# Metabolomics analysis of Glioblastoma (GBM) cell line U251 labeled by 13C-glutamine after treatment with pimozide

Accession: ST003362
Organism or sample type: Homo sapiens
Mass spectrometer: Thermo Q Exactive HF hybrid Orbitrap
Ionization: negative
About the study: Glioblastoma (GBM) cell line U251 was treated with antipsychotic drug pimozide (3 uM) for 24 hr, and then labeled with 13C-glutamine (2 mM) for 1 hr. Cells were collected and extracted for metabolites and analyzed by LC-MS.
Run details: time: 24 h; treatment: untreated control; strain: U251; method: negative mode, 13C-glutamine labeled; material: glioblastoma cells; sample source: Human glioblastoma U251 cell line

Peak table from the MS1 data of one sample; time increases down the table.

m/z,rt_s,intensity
218.801,66,4.1e5
294.069,66,4.1e5
464.021,66,3.8e5
220.798,66,4.1e5
173.804,66,1.8e5
499.021,66,1.7e5
216.928,67,1.4e6
269.014,67,7.9e5
138.971,67,3.2e5
208.008,67,3.0e5
276.935,67,2.0e5
194.947,67,8.8e5
152.068,67,5.1e5
276.884,67,4.4e5
368.998,67,2.5e5
167.834,67,1.9e5
138.860,67,1.7e5
268.008,67,1.6e5
298.917,67,2.2e5
130.042,67,2.0e5
340.073,67,2.0e5
403.856,67,2.1e5
120.012,67,1.4e6
377.086,67,2.4e5
468.876,67,1.6e5
174.088,67,2.0e5
269.039,68,3.5e5
159.845,68,3.5e5
200.015,68,2.3e5
409.928,68,2.1e5
466.877,68,2.0e5
449.946,68,1.6e5
136.918,68,1.5e6
247.057,68,1.1e6
212.023,68,1.0e6
176.936,68,1.0e6
387.946,68,8.5e5
406.062,68,6.8e5
442.039,68,6.1e5
198.918,68,4.7e5
351.969,68,4.6e5
459.004,68,4.2e5
408.872,68,3.9e5
236.040,68,1.8e5
247.994,68,1.7e5
192.018,68,1.2e6
211.031,68,5.2e5
437.022,68,5.0e5
120.981,68,2.2e5
283.961,68,1.9e5
447.902,68,1.8e5
256.876,68,1.6e5
233.968,68,1.8e5
272.000,68,4.3e5
390.980,68,4.0e5
445.858,68,1.6e5
269.983,68,1.1e6
443.046,68,7.3e5
347.927,68,6.7e5
421.064,68,6.6e5
349.924,68,5.4e5
187.861,68,6.1e5
332.846,68,4.8e5
445.905,68,4.6e5
389.944,68,2.1e5
383.904,69,7.5e5
246.916,69,2.0e5
220.871,69,1.9e5
156.878,69,1.6e5
111.020,69,1.5e5
194.002,69,1.6e5
308.005,69,8.0e5
561.918,69,5.3e5
138.915,69,5.2e5
501.004,69,4.8e5
503.958,69,1.3e6
291.966,69,5.9e5
157.037,69,3.9e5
387.899,69,2.9e5
257.062,69,1.6e5
622.992,69,8.0e5
601.008,69,1.4e6
224.839,69,1.9e5
189.858,70,3.7e5
196.074,70,4.3e5
224.933,70,3.0e5
156.878,70,1.8e5
286.819,71,3.6e5
424.976,71,3.0e5
407.883,71,3.0e5
460.953,71,1.7e5
158.046,71,1.5e5
379.085,71,1.8e5
264.925,71,1.6e5
644.988,71,1.4e6
176.056,71,4.5e5
706.990,71,2.8e5
257.062,71,1.9e5
402.010,71,1.3e6
405.885,71,2.3e5
685.006,71,1.9e5
120.981,71,1.5e5
702.948,71,3.1e5
459.969,71,2.8e5
483.967,71,1.8e5
465.841,71,1.6e5
200.805,72,6.1e5
136.033,72,1.8e5
209.011,72,1.6e5
296.999,72,2.9e5
179.056,72,5.2e5
175.072,72,4.0e5
332.059,72,1.1e6
377.085,72,7.6e5
199.038,72,6.0e5
334.056,72,4.2e5
491.064,72,3.9e5
149.009,72,3.3e5
493.061,72,2.8e5
348.772,72,1.5e5
328.756,72,1.3e6
275.017,72,8.7e5
203.799,72,5.2e5
185.022,72,4.7e5
344.075,72,4.1e5
222.044,72,3.4e5
260.088,72,3.1e5
228.813,72,2.8e5
152.986,72,2.3e5
458.650,72,1.5e5
218.874,73,3.9e5
402.689,73,3.1e5
392.801,73,2.7e5
191.020,73,2.6e5
100.961,73,2.6e5
350.786,73,1.5e5
170.871,73,4.8e5
247.040,73,3.9e5
163.025,73,3.6e5
330.753,73,6.8e5
344.730,73,4.4e5
442.676,73,4.3e5
224.819,73,3.3e5
352.783,73,2.5e5
400.692,73,2.8e5
172.831,73,2.6e5
228.860,73,2.6e5
460.647,73,2.5e5
324.762,73,9.3e5
386.762,73,4.4e5
172.868,73,4.0e5
166.860,73,3.7e5
334.842,73,2.9e5
226.949,73,2.8e5
292.827,73,2.6e5
121.944,73,2.6e5
130.889,73,2.3e5
386.715,74,6.6e5
390.757,74,5.1e5
444.673,74,4.8e5
382.721,74,3.4e5
160.915,74,3.2e5
276.833,74,2.9e5
502.632,74,2.9e5
282.065,74,2.6e5
119.947,74,7.7e5
196.028,74,4.1e5
366.057,74,4.1e5
388.712,74,3.5e5
170.833,74,3.4e5
346.727,74,2.6e5
500.635,74,2.3e5
192.034,74,2.8e5
274.792,74,2.4e5
504.629,74,2.3e5
105.019,74,1.2e6
128.878,74,3.7e5
294.824,74,2.4e5
126.881,74,4.9e5
536.068,74,3.1e5
159.860,74,2.5e5
275.053,74,4.3e5
252.054,74,3.9e5
220.871,74,3.7e5
278.829,74,3.2e5
446.671,74,3.0e5
138.921,74,1.6e5
157.863,75,4.1e5
413.940,75,3.1e5
283.078,75,2.3e5
261.072,75,1.5e6
111.020,75,8.4e5
384.718,75,7.0e5
353.937,75,6.4e5
210.992,75,5.2e5
342.733,75,4.7e5
391.958,75,4.4e5
236.866,75,4.4e5
329.959,75,4.2e5
411.896,75,3.6e5
265.994,75,3.5e5
369.977,75,3.1e5
317.110,75,2.8e5
404.733,75,2.8e5
334.793,75,2.7e5
390.803,75,2.5e5
336.788,75,2.4e5
331.956,75,2.4e5
467.857,75,2.3e5
440.680,75,2.3e5
309.955,75,2.2e5
409.899,75,5.2e5
180.900,75,3.7e5
209.834,75,3.3e5
127.870,75,2.6e5
340.736,75,2.3e5
205.840,75,1.1e6
207.837,75,9.1e5
125.873,75,4.4e5
343.091,75,2.4e5
469.853,75,2.3e5
228.903,75,1.7e5
75.009,75,1.0e6
239.928,76,2.1e5
363.894,76,2.0e5
343.908,76,3.4e5
403.911,76,3.3e5
401.915,76,2.9e5
457.829,76,2.6e5
303.938,76,7.4e5
307.979,76,3.7e5
250.021,76,3.0e5
474.978,76,2.6e5
459.826,76,2.5e5
313.065,76,2.3e5
307.932,76,2.2e5
241.926,76,1.8e5
114.056,76,1.5e6
198.049,76,1.2e6
355.066,76,1.1e6
190.018,76,1.1e6
247.976,76,8.1e5
305.935,76,7.6e5
281.956,76,7.5e5
343.994,76,7.2e5
341.912,76,6.4e5
415.022,76,6.3e5
413.026,76,5.9e5
233.078,76,5.1e5
119.073,76,3.9e5
472.981,76,3.7e5
470.984,76,3.3e5
112.052,76,3.3e5
345.953,76,3.0e5
530.939,76,2.8e5
475.025,76,2.4e5
532.937,76,2.3e5
417.019,76,2.3e5
145.999,76,2.2e5
223.997,76,1.9e5
399.056,76,1.7e5
245.979,76,1.5e6
297.108,76,1.1e6
357.064,76,7.8e5
283.953,76,7.7e5
345.002,76,3.8e5
343.957,76,3.8e5
299.105,76,3.7e5
285.997,76,3.6e5
528.943,76,2.9e5
544.095,76,2.4e5
355.889,76,2.1e5
461.870,76,1.7e5
477.023,76,1.7e5
483.005,76,1.6e5
534.980,76,1.6e5
339.914,76,4.8e5
157.872,76,3.1e5
285.950,76,2.2e5
588.898,76,2.0e5
249.973,76,2.0e5
291.083,77,1.1e6
183.848,77,5.4e5
218.817,77,1.8e5
155.874,77,4.7e5
515.788,77,2.2e5
185.845,77,3.5e5
113.003,77,1.6e5
261.026,78,4.1e5
165.040,78,1.5e5
759.127,78,1.0e6
208.084,78,5.6e5
269.054,78,5.2e5
280.020,78,4.5e5
70.636,78,3.7e5
689.024,78,3.1e5
696.042,78,2.8e5
260.089,78,2.6e5
271.052,78,2.4e5
817.085,78,2.3e5
159.078,78,2.2e5
185.057,78,2.0e5
116.072,78,1.1e6
693.592,78,5.8e5
210.991,78,3.9e5
219.098,78,3.8e5
722.571,78,3.3e5
198.036,78,3.0e5
255.976,78,2.2e5
159.049,78,1.9e5
639.049,78,1.6e5
296.015,78,1.5e5
748.019,78,5.4e5
258.038,78,5.1e5
297.960,78,4.1e5
688.535,78,2.5e5
299.957,78,2.3e5
753.569,78,2.3e5
191.020,78,1.9e5
98.061,78,1.8e5
302.533,78,1.8e5
161.058,78,1.6e5
677.394,78,1.6e5
196.038,78,7.4e5
70.063,78,3.9e5
719.583,78,3.1e5
163.025,78,2.3e5
636.545,78,1.8e5
275.054,78,1.7e5
657.036,78,1.4e6
726.033,78,7.9e5
644.031,78,7.0e5
636.046,78,5.1e5
701.990,78,3.2e5
665.023,78,2.7e5
228.049,78,2.0e5
703.986,78,1.8e5
234.015,78,8.5e5
222.044,78,4.9e5
686.517,78,2.5e5
566.501,78,2.1e5
684.216,78,1.7e5
715.994,79,1.9e5
714.994,79,1.8e5
633.033,79,1.7e5
251.988,79,1.6e5
228.010,79,7.7e5
167.989,79,3.6e5
299.098,79,2.4e5
257.993,79,1.6e5
249.991,79,3.7e5
323.028,79,2.5e5
189.971,80,5.3e5
743.973,80,5.1e5
284.138,80,4.8e5
255.996,80,3.8e5
191.105,80,3.3e5
237.061,80,2.4e5
200.000,80,2.2e5
296.999,80,1.9e5
279.121,80,7.9e5
181.072,80,3.5e5
236.012,80,3.4e5
202.072,80,2.7e5
292.854,80,2.3e5
271.021,80,2.1e5
305.935,80,1.7e5
803.931,80,1.6e5
301.103,80,1.5e5
158.882,80,1.6e5
159.860,80,2.0e5
274.887,80,2.8e5
181.966,80,2.0e5
193.816,80,1.2e6
234.869,80,3.5e5
127.001,80,2.7e5
200.805,80,2.7e5
330.753,80,2.4e5
146.939,80,1.7e5
127.870,81,2.4e5
332.798,81,2.6e5
270.845,81,7.9e5
272.842,81,7.5e5
328.804,81,4.9e5
183.848,81,2.6e5
275.053,81,2.2e5
203.799,81,1.9e5
288.961,81,1.8e5
325.947,81,1.8e5
288.816,81,1.7e5
225.986,81,6.1e5
330.801,81,5.7e5
328.756,81,5.7e5
272.795,81,5.2e5
196.811,81,4.2e5
121.029,81,4.1e5
278.829,81,3.3e5
282.777,81,3.1e5
388.759,81,2.4e5
216.881,81,2.0e5
